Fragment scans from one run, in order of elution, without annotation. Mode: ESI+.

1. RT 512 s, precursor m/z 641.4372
<peaks>
117.0879;14
325.2003;53
326.2089;13
331.2062;15
337.1050;77
638.4164;18
639.4037;17
639.4568;25
641.4365;999
</peaks>

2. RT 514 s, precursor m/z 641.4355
<peaks>
117.0855;12
175.1340;17
325.1996;102
326.2001;15
337.1031;67
505.3322;13
622.4307;16
638.9322;13
639.4338;12
639.8940;10
641.4366;999
</peaks>

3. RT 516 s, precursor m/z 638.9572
<peaks>
117.0909;383
175.1386;235
325.1985;999
337.1052;830
389.2484;224
505.3314;174
563.3640;220
635.4303;313
637.3989;334
</peaks>

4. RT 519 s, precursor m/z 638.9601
<peaks>
117.0944;173
186.1214;205
325.1998;999
337.1040;720
338.1109;205
353.1959;240
635.4478;168
637.3462;256
</peaks>

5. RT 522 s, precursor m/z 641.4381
<peaks>
325.1996;164
326.1995;48
337.1042;197
619.4029;36
638.3746;35
638.4151;53
639.8857;67
641.4374;999
</peaks>

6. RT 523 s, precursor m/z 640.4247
<peaks>
325.1974;281
337.1037;228
338.1049;42
353.1963;40
637.4034;107
640.4281;999
</peaks>

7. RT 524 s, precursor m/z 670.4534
<peaks>
117.0956;26
313.2029;29
325.2023;27
337.1048;21
365.1360;50
505.3343;21
667.4060;66
667.5155;99
668.4136;34
668.5205;41
670.4561;999
</peaks>

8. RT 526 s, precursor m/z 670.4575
<peaks>
117.0914;9
337.1044;10
365.1346;26
389.2462;9
621.4149;9
667.4078;41
667.5178;34
668.4216;13
668.5184;14
670.4578;999
</peaks>

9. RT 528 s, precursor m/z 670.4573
<peaks>
117.0910;13
233.1750;8
365.1372;20
366.1394;11
389.2532;10
407.2063;33
447.2908;11
505.3341;15
563.3813;13
667.3969;24
667.4490;28
667.5075;14
668.4184;18
670.4570;999
</peaks>

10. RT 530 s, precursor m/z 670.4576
<peaks>
117.0932;17
233.1822;11
325.1916;9
365.1362;16
407.2069;40
408.2035;14
447.3080;8
505.3343;13
563.3790;11
667.0692;12
667.4121;33
667.5482;9
668.4036;11
670.4575;999
</peaks>

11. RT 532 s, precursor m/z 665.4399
<peaks>
311.2967;52
313.2378;51
325.1954;46
357.2578;84
365.1367;83
401.2865;117
402.2901;49
505.3401;46
662.4371;74
662.9261;54
663.4702;206
665.4382;999
</peaks>

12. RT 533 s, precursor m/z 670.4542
<peaks>
215.0182;28
325.1967;32
365.1320;37
407.2057;19
505.3433;22
667.4048;38
668.4073;33
670.4559;999
</peaks>

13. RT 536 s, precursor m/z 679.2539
<peaks>
337.1048;488
338.1100;111
365.1354;999
366.1394;286
367.1438;35
</peaks>

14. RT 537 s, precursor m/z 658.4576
<peaks>
115.0723;84
311.1866;35
337.0887;31
387.2355;35
632.4266;38
655.4324;999
655.9346;641
656.4322;347
656.9396;174
</peaks>

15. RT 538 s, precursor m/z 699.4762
<peaks>
99.0779;9
115.0757;13
117.0906;8
175.1330;19
331.2109;8
337.1040;26
338.1063;9
389.2496;23
447.2935;10
505.3350;9
677.4373;8
699.4781;999
</peaks>

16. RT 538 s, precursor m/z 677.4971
<peaks>
108.0870;37
115.0732;30
117.0919;45
157.1225;33
175.1311;30
337.1056;455
338.1076;109
365.1362;999
366.1408;163
</peaks>

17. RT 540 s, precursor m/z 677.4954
<peaks>
87.0462;35
108.0868;50
115.0747;38
117.0918;84
137.1069;49
157.1218;41
175.1315;57
233.1740;38
337.1041;488
338.1072;64
365.1366;999
366.1402;166
</peaks>

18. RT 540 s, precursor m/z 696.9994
<peaks>
117.0927;548
175.1301;385
233.1729;504
337.1006;999
389.2549;592
447.2856;530
448.2975;354
505.3309;420
563.3739;659
621.4214;513
679.4549;447
693.4631;433
</peaks>

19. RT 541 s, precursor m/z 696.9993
<peaks>
117.0918;423
255.1597;267
313.1973;340
337.1047;705
355.2816;264
384.3265;999
401.3534;411
447.2934;518
505.3399;242
621.4305;245
665.5938;383
679.4686;294
693.4763;365
</peaks>

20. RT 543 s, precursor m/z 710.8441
<peaks>
108.0852;81
117.0907;155
137.1054;93
157.1229;59
175.1313;105
233.1760;74
337.1054;172
357.2614;86
365.1354;999
366.1398;271
367.1476;59
401.2847;103
447.2948;94
707.4760;107
</peaks>

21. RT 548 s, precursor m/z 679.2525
<peaks>
337.1048;453
338.1077;109
365.1362;999
366.1392;193
367.1411;51
381.3857;110
645.6265;93
646.6376;43
677.4391;34
</peaks>

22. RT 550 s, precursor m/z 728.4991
<peaks>
117.0892;11
175.1289;13
186.1239;12
389.2482;15
447.2940;13
563.3751;14
621.4066;10
724.9658;11
725.5005;111
725.8314;113
726.1660;69
726.4953;35
726.8417;20
728.4985;999
</peaks>

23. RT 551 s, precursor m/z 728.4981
<peaks>
115.0763;10
117.0923;16
175.1323;10
389.2460;11
447.2913;16
505.3383;12
563.3739;12
621.4170;13
725.4973;92
725.8312;118
726.1646;63
726.4987;28
726.8344;16
728.4969;999
</peaks>

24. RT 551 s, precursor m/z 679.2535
<peaks>
337.1054;454
338.1063;90
365.1363;999
366.1380;276
381.3820;95
645.6259;135
677.4240;33
</peaks>

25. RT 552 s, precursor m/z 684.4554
<peaks>
337.1042;63
364.3616;50
365.1325;67
366.1400;70
367.1407;121
381.3865;186
382.3918;138
645.6340;177
646.6348;132
661.4483;54
681.4515;47
684.4522;999
</peaks>

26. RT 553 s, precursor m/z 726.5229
<peaks>
99.0832;264
117.0920;589
157.1041;470
186.1247;289
337.1051;999
338.1095;268
389.2480;393
447.2993;518
505.3404;620
563.3805;445
621.3849;223
679.4637;483
723.4847;300
724.4758;275
</peaks>

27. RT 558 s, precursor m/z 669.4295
<peaks>
365.1356;51
646.9282;46
666.4318;76
667.3524;52
667.3997;185
669.4299;999
</peaks>

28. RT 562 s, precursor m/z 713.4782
<peaks>
87.0436;54
157.1056;45
175.1342;63
186.1254;45
233.1745;48
337.1040;92
429.2829;42
447.2942;40
505.3350;74
621.4257;65
622.4312;42
679.4688;36
711.4132;58
713.4747;999
</peaks>

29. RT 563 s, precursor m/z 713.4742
<peaks>
108.0881;139
115.0763;68
117.0875;71
137.1085;76
175.1330;84
337.1039;155
371.2433;59
389.2528;66
438.2885;62
447.2955;71
563.3821;94
679.4655;89
711.4204;87
713.4745;999
</peaks>

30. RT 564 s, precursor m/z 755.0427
<peaks>
115.0751;337
117.0919;999
175.1326;843
186.1235;691
371.2283;315
389.2535;825
447.2929;967
505.3315;726
563.3844;656
621.4219;903
679.4573;478
737.5012;376
751.5126;407
753.4921;726
</peaks>

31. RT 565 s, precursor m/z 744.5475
<peaks>
115.0763;452
117.0907;777
157.1080;342
157.1192;335
175.1333;571
186.1221;310
313.1995;290
389.2514;999
447.2923;920
505.3348;899
563.3799;751
621.4202;642
679.4599;493
737.5021;397
</peaks>

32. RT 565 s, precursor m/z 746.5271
<peaks>
115.0741;657
117.0907;697
157.1038;295
175.1329;767
331.2063;416
387.2377;298
389.2523;928
447.2921;999
448.2965;308
505.3321;711
563.3757;722
621.4177;600
679.4623;625
737.5054;400
</peaks>

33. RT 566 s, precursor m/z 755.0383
<peaks>
115.0784;392
117.0900;453
157.1290;518
175.1343;421
186.1248;445
331.2000;388
389.2517;534
447.2890;607
503.3281;372
505.3255;728
563.3743;493
679.4587;469
737.4951;421
753.4957;999
</peaks>

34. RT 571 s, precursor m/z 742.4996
<peaks>
99.0807;36
115.0744;87
117.0916;52
157.1061;33
365.1405;40
389.2463;45
445.2755;65
447.2957;65
505.3247;45
563.3738;66
621.4124;68
679.4635;57
719.4968;41
742.4960;999
</peaks>

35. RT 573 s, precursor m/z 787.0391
<peaks>
117.0929;22
157.1030;15
175.1317;17
186.1232;14
233.1806;15
313.2015;11
337.1120;17
389.2472;14
447.2910;20
505.3372;20
563.3823;18
621.4293;13
737.5087;14
787.0424;999
</peaks>

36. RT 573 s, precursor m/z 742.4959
<peaks>
115.0750;62
117.0890;35
445.2720;37
505.3383;62
742.4982;999
</peaks>

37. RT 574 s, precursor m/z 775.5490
<peaks>
117.0911;999
157.1031;460
157.1213;399
175.1324;777
186.1225;470
233.1743;423
313.1996;390
389.2498;713
447.2927;821
505.3328;967
563.3784;893
621.4167;685
679.4599;702
737.5058;458
</peaks>

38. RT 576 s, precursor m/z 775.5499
<peaks>
115.0754;432
117.0908;921
157.1031;470
175.1323;772
186.1236;513
313.1995;387
331.2080;423
389.2521;867
447.2927;999
505.3362;775
563.3768;672
621.4201;723
679.4617;696
737.5027;428
</peaks>

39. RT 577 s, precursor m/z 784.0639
<peaks>
108.0846;348
115.0768;405
117.0920;491
157.1243;390
175.1335;763
186.1266;405
389.2480;594
447.2926;999
505.3309;629
563.3734;709
621.4164;689
679.4680;677
725.4978;424
737.5024;415
</peaks>

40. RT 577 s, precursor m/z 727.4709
<peaks>
99.0812;47
117.0836;50
175.1317;99
233.1755;62
389.2588;68
447.2946;88
621.4205;68
704.4709;65
725.4953;406
725.8314;329
727.4738;999
</peaks>

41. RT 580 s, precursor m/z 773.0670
<peaks>
115.0758;263
117.0900;415
175.1338;300
186.1240;160
387.2341;250
389.2530;378
445.2796;169
447.2929;345
505.3369;301
563.3771;302
621.4173;241
679.4605;245
737.4947;157
771.5176;999
</peaks>

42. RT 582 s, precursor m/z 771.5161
<peaks>
115.0742;112
117.0897;62
157.1009;76
175.1327;91
337.1100;79
389.2579;112
445.2823;115
447.2925;163
503.3201;68
505.3455;121
506.3330;52
621.4108;82
679.4601;79
771.5143;999
</peaks>

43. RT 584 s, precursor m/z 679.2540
<peaks>
337.1045;360
338.1051;113
365.1356;999
366.1381;161
677.4108;70
</peaks>

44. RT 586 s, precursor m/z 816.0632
<peaks>
115.0760;13
117.0932;16
157.1007;14
175.1319;13
186.1242;18
337.1037;17
389.2490;16
390.2488;10
505.3376;23
563.3741;12
564.3847;11
621.4210;20
814.5545;101
816.0631;999
</peaks>

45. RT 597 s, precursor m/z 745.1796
<peaks>
409.2564;60
621.4167;50
745.1823;999
</peaks>

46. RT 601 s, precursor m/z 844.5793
<peaks>
117.0927;20
157.1033;12
215.1384;11
233.1741;11
337.1045;17
389.2520;16
447.2936;13
505.3326;31
563.3776;17
679.4642;11
737.4947;17
738.4988;15
844.5790;999
</peaks>

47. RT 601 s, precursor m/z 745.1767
<peaks>
175.1308;56
337.1071;53
380.2473;53
438.2867;63
438.7956;52
679.4611;49
745.1805;999
</peaks>

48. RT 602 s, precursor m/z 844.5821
<peaks>
117.0923;14
175.1304;19
233.1702;14
337.1025;33
447.2955;33
505.3196;14
563.3784;25
621.4338;18
679.4614;17
737.4982;16
795.5537;22
842.5798;16
844.5807;999
</peaks>

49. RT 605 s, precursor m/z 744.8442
<peaks>
117.0909;128
175.1351;57
337.1002;68
438.2840;64
467.3096;54
744.8428;999
</peaks>

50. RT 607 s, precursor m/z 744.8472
<peaks>
117.0922;54
157.1221;63
175.1235;60
203.0896;61
438.2806;79
744.8432;999
</peaks>

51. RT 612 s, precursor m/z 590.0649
<peaks>
155.0792;17
174.0732;28
175.0650;16
232.1153;16
249.0612;27
261.1319;15
328.1797;15
409.7578;14
423.1890;16
447.2906;29
559.0159;34
563.3748;14
590.0628;999
</peaks>

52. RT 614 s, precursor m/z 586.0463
<peaks>
117.0895;180
174.0726;185
380.2424;182
389.2491;344
409.2693;264
438.2862;309
438.7861;250
447.2953;314
467.3106;302
467.8052;158
496.3273;159
505.3322;243
558.0151;999
586.0500;310
</peaks>

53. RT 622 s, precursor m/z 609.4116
<peaks>
174.0714;31
203.0990;23
232.1160;20
261.1367;38
505.3297;20
563.3748;18
609.4132;999
</peaks>

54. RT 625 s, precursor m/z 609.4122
<peaks>
117.0887;19
155.0794;20
174.0723;18
175.0675;16
203.0929;26
232.1109;17
261.1300;19
423.1888;13
438.2867;19
447.2938;31
467.3141;18
481.2346;12
563.3845;15
609.4122;999
</peaks>

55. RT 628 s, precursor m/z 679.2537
<peaks>
288.8786;98
290.8764;40
337.1039;455
338.1064;95
365.1362;999
366.1420;227
367.1414;72
677.4048;140
</peaks>

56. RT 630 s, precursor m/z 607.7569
<peaks>
99.0812;999
117.0921;583
155.0797;348
174.0693;470
175.0694;467
175.1286;322
204.0917;340
232.1133;384
233.1129;311
342.2133;391
380.2491;485
389.2486;373
447.2968;518
563.3784;351
</peaks>

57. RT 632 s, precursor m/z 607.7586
<peaks>
108.0869;745
117.0916;929
174.0715;481
175.0699;691
175.1334;524
203.0926;999
232.1115;464
286.8864;454
409.7716;713
605.4120;475
</peaks>

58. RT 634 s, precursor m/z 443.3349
<peaks>
133.9728;54
399.2293;66
441.3202;61
443.3346;999
</peaks>

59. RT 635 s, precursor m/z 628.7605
<peaks>
155.0780;39
174.0694;28
203.0930;21
232.1203;22
249.0647;23
286.8814;65
389.2527;26
409.7765;25
438.2813;21
447.2948;42
505.3300;27
563.3750;28
621.4229;31
628.7581;999
</peaks>

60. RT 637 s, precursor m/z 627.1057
<peaks>
117.0914;32
203.0921;31
447.2981;34
505.3351;31
542.0073;77
622.0298;33
623.0334;101
624.0331;999
625.0383;104
</peaks>

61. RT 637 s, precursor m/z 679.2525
<peaks>
190.9008;34
270.8694;45
288.8803;86
337.1029;426
338.1064;116
365.1352;999
366.1406;298
677.4164;101
</peaks>

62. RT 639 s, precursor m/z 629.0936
<peaks>
117.0927;15
233.1123;17
286.8840;15
313.1998;19
351.2231;14
389.2516;25
409.2640;21
438.2875;24
447.2910;31
467.3072;17
505.3398;17
563.3718;23
621.4166;19
629.0940;999
</peaks>

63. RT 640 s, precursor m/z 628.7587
<peaks>
155.0797;14
157.1223;13
174.0715;27
380.2434;18
389.2511;19
438.2875;21
438.7879;20
447.2953;17
467.3091;16
467.8020;14
505.3303;26
563.3845;17
621.4243;26
628.7598;999
</peaks>

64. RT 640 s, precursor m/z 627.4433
<peaks>
117.0894;56
174.0710;46
203.0933;91
232.1138;67
389.2510;65
447.2887;45
467.3077;47
505.3349;69
542.0121;83
563.3693;46
621.4183;61
623.0295;66
624.0356;999
625.0425;151
</peaks>

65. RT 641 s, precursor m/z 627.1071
<peaks>
117.0914;35
174.0735;48
203.0933;37
232.1124;38
389.2527;46
447.2911;58
467.3072;36
505.3369;36
542.0129;78
563.3756;68
621.4269;44
623.0317;110
624.0345;999
625.0351;144
</peaks>

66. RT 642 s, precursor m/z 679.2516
<peaks>
243.1010;39
270.8776;39
288.8769;70
290.8690;68
337.1049;537
338.1056;71
365.1356;999
366.1380;241
367.1402;47
677.4070;137
</peaks>

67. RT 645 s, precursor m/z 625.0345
<peaks>
477.9898;37
540.0065;102
558.0170;35
622.0291;999
623.0317;171
</peaks>

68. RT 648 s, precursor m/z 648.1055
<peaks>
175.1332;37
232.1130;30
233.1121;31
337.1048;472
338.1078;78
380.2523;28
409.2646;34
438.2935;48
447.2909;36
467.3082;32
505.3265;30
563.3763;26
621.4173;44
648.1060;999
</peaks>

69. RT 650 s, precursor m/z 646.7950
<peaks>
117.0912;158
174.0675;158
186.1253;170
232.1132;166
261.1378;120
337.1049;999
380.2457;224
409.2637;213
438.2891;195
447.2926;386
467.3112;171
505.3364;171
563.3705;130
621.4180;233
</peaks>

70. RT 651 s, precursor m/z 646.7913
<peaks>
174.0728;343
175.1314;240
313.1958;291
337.1055;999
389.2519;350
409.2694;384
438.2889;435
438.7914;253
447.2902;647
467.3097;304
496.3393;276
505.3348;417
563.3792;335
621.4290;387
</peaks>

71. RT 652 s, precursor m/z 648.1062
<peaks>
117.0901;24
186.1240;19
337.1048;121
351.2254;22
380.2482;21
389.2474;33
409.2722;26
438.2893;41
447.2953;35
467.3069;20
496.3293;23
505.3358;36
621.4100;19
648.1072;999
</peaks>

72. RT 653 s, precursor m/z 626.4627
<peaks>
478.9913;30
541.0095;101
559.0190;35
623.0322;999
624.0334;291
</peaks>

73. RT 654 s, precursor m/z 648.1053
<peaks>
117.0918;24
174.0709;22
331.2095;19
337.1053;127
380.2463;26
389.2499;45
409.2662;36
438.2862;38
447.2938;47
467.3133;24
505.3352;35
563.3723;39
621.4164;46
648.1064;999
</peaks>

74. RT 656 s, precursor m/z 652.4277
<peaks>
117.0908;30
174.0719;75
233.1733;34
337.1049;999
338.1055;210
339.1106;53
505.3458;38
621.4117;50
648.4367;129
648.7763;809
649.1088;980
649.4460;346
649.7857;94
650.0939;43
</peaks>

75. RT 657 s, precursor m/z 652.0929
<peaks>
174.0722;33
337.1045;428
338.1090;59
648.1057;70
648.4424;795
648.7759;999
649.1088;622
649.4431;159
649.7726;65
</peaks>

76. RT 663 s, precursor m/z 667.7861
<peaks>
99.0800;30
115.0755;27
117.0904;52
175.1325;45
322.2048;27
351.2269;43
365.1415;31
389.2464;61
409.2643;35
438.2872;65
447.2902;47
467.3115;35
505.3306;46
667.7880;999
</peaks>

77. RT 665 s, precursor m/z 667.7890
<peaks>
331.2108;25
371.2354;30
380.2452;25
380.7482;30
389.2546;33
409.2658;42
438.2895;59
438.7885;32
447.2948;52
467.3073;35
505.3349;38
563.3813;41
621.4192;41
667.7886;999
</peaks>

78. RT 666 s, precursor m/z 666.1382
<peaks>
117.0903;700
186.1236;642
380.2447;953
380.7431;456
389.2477;912
409.2692;437
438.2911;999
447.2929;912
467.3118;586
467.8110;451
496.3305;820
505.3340;620
563.3743;760
621.4252;632
</peaks>

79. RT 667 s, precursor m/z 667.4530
<peaks>
117.0914;25
175.1322;27
380.2458;30
389.2525;47
409.2687;34
438.2873;55
447.2957;56
467.3060;43
496.3297;68
503.3229;23
505.3347;52
563.3832;46
621.4158;61
667.4536;999
</peaks>

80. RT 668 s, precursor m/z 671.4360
<peaks>
286.8816;35
667.4551;80
667.7892;784
668.1229;999
668.4582;506
668.7918;223
669.1198;62
669.4416;38
</peaks>

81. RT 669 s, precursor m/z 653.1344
<peaks>
87.0449;86
108.0864;155
115.0747;93
117.0918;80
137.1064;117
157.1206;73
166.1261;82
175.1338;171
233.1723;91
337.1049;999
338.1072;170
389.2509;69
447.2932;78
563.3770;77
</peaks>

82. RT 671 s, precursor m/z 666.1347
<peaks>
117.0898;423
174.0737;416
351.2245;386
380.2451;674
389.2512;749
409.2686;770
438.2867;686
447.2909;999
467.3097;841
496.3289;396
505.3354;829
554.3683;432
563.3775;615
621.4213;616
</peaks>

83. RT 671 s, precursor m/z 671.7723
<peaks>
249.0629;30
286.8828;36
505.3323;38
621.4350;31
667.7856;150
668.1234;999
668.3350;32
668.4578;744
668.7906;446
669.1227;97
</peaks>

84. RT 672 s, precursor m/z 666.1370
<peaks>
117.0909;435
175.1303;437
313.2006;470
380.2448;614
389.2515;773
409.2668;693
409.7695;700
438.2868;734
447.2924;999
467.3113;546
505.3376;614
525.3480;453
563.3769;728
621.4202;724
</peaks>

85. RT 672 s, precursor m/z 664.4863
<peaks>
117.0908;334
371.2433;352
380.2481;630
389.2533;656
409.2674;743
438.2899;538
447.2929;999
467.3095;595
467.8096;507
496.3281;489
505.3304;608
525.3508;332
563.3781;405
621.4189;533
</peaks>

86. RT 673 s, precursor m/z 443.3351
<peaks>
443.3356;999
</peaks>

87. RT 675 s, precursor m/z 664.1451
<peaks>
117.0903;514
351.2238;424
380.2464;652
389.2512;539
409.2690;999
409.7710;657
438.2899;439
438.7895;573
447.2921;787
467.3090;849
496.3284;706
505.3346;850
563.3768;479
621.4214;614
</peaks>

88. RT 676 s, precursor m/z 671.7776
<peaks>
250.8609;34
286.8843;35
389.2540;33
667.7902;166
668.1238;999
668.2036;60
668.4593;782
668.7895;317
669.1240;114
669.4315;67
</peaks>

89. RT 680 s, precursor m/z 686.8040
<peaks>
175.1326;44
337.1054;58
389.2502;78
409.2675;89
438.2842;54
447.2928;66
467.3117;53
505.3349;60
525.3462;43
525.8521;44
563.3794;60
621.4178;83
679.4625;74
686.8009;999
</peaks>

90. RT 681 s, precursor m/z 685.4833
<peaks>
117.0902;627
342.2243;482
389.2517;581
390.2500;467
409.2769;498
438.2864;684
447.3021;710
467.3031;642
467.8134;452
496.3251;999
505.3358;782
621.4225;786
679.4651;517
680.4658;532
</peaks>

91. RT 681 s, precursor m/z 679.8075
<peaks>
117.0912;92
337.1036;426
338.1083;153
365.1346;999
366.1420;162
409.2646;111
438.2868;161
447.2918;127
467.3075;97
505.3300;95
676.7828;133
677.1137;197
677.3950;119
677.4490;114
</peaks>

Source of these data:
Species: Homo sapiens
Mass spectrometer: maXis
Study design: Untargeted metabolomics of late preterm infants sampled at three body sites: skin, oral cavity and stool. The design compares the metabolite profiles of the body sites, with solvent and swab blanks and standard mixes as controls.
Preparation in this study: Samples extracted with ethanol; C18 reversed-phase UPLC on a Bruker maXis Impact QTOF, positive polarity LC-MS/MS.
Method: C18 RP-UPLC maXis Impact positive mode
Clinical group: healthy late preterm infant
Material: skin swab
